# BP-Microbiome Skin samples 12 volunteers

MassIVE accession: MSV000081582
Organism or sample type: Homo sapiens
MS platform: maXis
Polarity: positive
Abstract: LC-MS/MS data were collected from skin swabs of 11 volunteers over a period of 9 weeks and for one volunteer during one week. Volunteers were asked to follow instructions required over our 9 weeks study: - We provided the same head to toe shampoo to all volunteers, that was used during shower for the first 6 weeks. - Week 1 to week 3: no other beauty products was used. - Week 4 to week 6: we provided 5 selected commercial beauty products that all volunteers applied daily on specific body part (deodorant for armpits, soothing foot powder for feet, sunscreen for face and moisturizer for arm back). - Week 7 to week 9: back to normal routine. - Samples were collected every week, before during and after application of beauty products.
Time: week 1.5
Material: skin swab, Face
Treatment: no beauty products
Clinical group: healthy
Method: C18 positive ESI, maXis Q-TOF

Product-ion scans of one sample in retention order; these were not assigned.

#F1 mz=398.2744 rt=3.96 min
398.2722 1.00
103.0746 0.93
147.0967 0.45
134.0894 0.36
83.0271 0.35
342.0960 0.34
181.0785 0.33
311.1352 0.32
104.0714 0.29
131.0680 0.29
314.2110 0.28
381.2376 0.28
297.1847 0.27
377.6865 0.26
259.0481 0.26
363.2087 0.26
308.1687 0.25
346.2007 0.25

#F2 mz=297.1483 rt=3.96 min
297.1524 1.00
153.0542 0.59
203.1259 0.58
245.1454 0.57
111.9753 0.53
200.1562 0.52
225.0894 0.52
289.1113 0.46
211.0786 0.45
209.1223 0.43
238.0848 0.42
237.0920 0.41
279.1341 0.41
183.0850 0.39
262.1288 0.39
220.0860 0.38
127.1064 0.37
204.1046 0.37

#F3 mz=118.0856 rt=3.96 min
118.0843 1.00
103.0598 0.28

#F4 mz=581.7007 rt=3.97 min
215.1184 1.00
523.3080 0.96
133.0845 0.94
89.0590 0.76
300.1944 0.73
124.1120 0.71
177.1129 0.71
243.1481 0.70
578.3604 0.68
146.0867 0.67
234.1564 0.67
102.0660 0.65
576.0223 0.62
292.8449 0.61
570.3659 0.61
137.0685 0.61
276.1482 0.61
519.3001 0.61

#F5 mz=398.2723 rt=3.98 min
398.2747 1.00
147.1004 0.48
173.0818 0.43
201.1558 0.39
341.2213 0.36
103.0763 0.35
360.6707 0.35
133.0829 0.34
105.0898 0.33
362.0349 0.33
101.0625 0.32
155.0670 0.32
285.1732 0.31
217.1114 0.31
83.0471 0.29
127.1198 0.28
252.1260 0.27
383.1962 0.26

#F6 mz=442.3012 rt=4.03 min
442.2996 1.00
103.0774 0.40
147.0997 0.26
89.0693 0.25
142.1252 0.21
410.8888 0.21
127.0750 0.21
345.2062 0.20
440.2603 0.20
119.0487 0.20
426.2458 0.20
241.0416 0.19
313.1722 0.19
241.0724 0.19
425.3105 0.18
279.0993 0.18
409.8940 0.18
117.0722 0.17

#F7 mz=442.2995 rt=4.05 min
442.3015 1.00
217.1015 0.87
151.1101 0.76
103.0769 0.62
173.0809 0.58
261.1384 0.56
217.1584 0.55
133.0922 0.45
174.0851 0.44
337.6907 0.44
174.8597 0.42
144.0753 0.41
296.1577 0.41
200.1112 0.39
206.0833 0.39
393.7283 0.39
424.7370 0.39
89.0610 0.38

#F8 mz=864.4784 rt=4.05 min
864.4883 1.00
173.0772 0.47
261.1287 0.38
217.1053 0.37
305.1611 0.33
415.2526 0.33
481.2563 0.32
389.1786 0.25
133.0838 0.25
155.0688 0.22
342.1181 0.21
419.2366 0.20
436.1283 0.20
384.0103 0.18
311.1808 0.18
521.2473 0.18
827.5217 0.16
309.1851 0.15

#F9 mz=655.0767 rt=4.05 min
177.1158 1.00
650.0496 0.59
89.0612 0.58
649.7289 0.39
221.1608 0.39
164.1000 0.35
449.9362 0.35
649.4019 0.34
651.8806 0.30
653.3533 0.30
295.7061 0.30
655.0799 0.30
168.1071 0.29
221.1365 0.29
649.7377 0.28
334.1092 0.27
354.1429 0.27
155.0974 0.26

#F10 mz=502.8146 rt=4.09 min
221.1387 1.00
87.0508 0.54
501.2625 0.54
133.0833 0.53
469.2621 0.53
80.0563 0.48
420.2049 0.47
204.1242 0.46
186.1153 0.44
319.1243 0.44
164.1100 0.42
231.1663 0.42
169.0800 0.41
228.1296 0.40
142.0943 0.38
177.1099 0.38
201.0908 0.38
263.8113 0.38

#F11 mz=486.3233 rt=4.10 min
486.3287 1.00
103.0753 0.74
147.0991 0.32
139.0444 0.24
289.0906 0.24
158.0773 0.22
329.1562 0.22
484.2893 0.22
235.1645 0.22
140.0625 0.21
453.1334 0.21
175.1224 0.21
411.0779 0.20
217.1060 0.20
198.0773 0.19
370.1210 0.19
173.0790 0.19
157.0916 0.18

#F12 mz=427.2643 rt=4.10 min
427.2620 1.00
103.0738 0.64
425.2449 0.60
199.1363 0.45
89.0674 0.36
210.0862 0.32
412.1951 0.31
101.0594 0.30
234.0740 0.30
393.1914 0.30
155.1001 0.30
183.1359 0.30
124.0786 0.29
207.1173 0.29
425.2058 0.29
425.2671 0.28
256.9339 0.27
122.0607 0.26
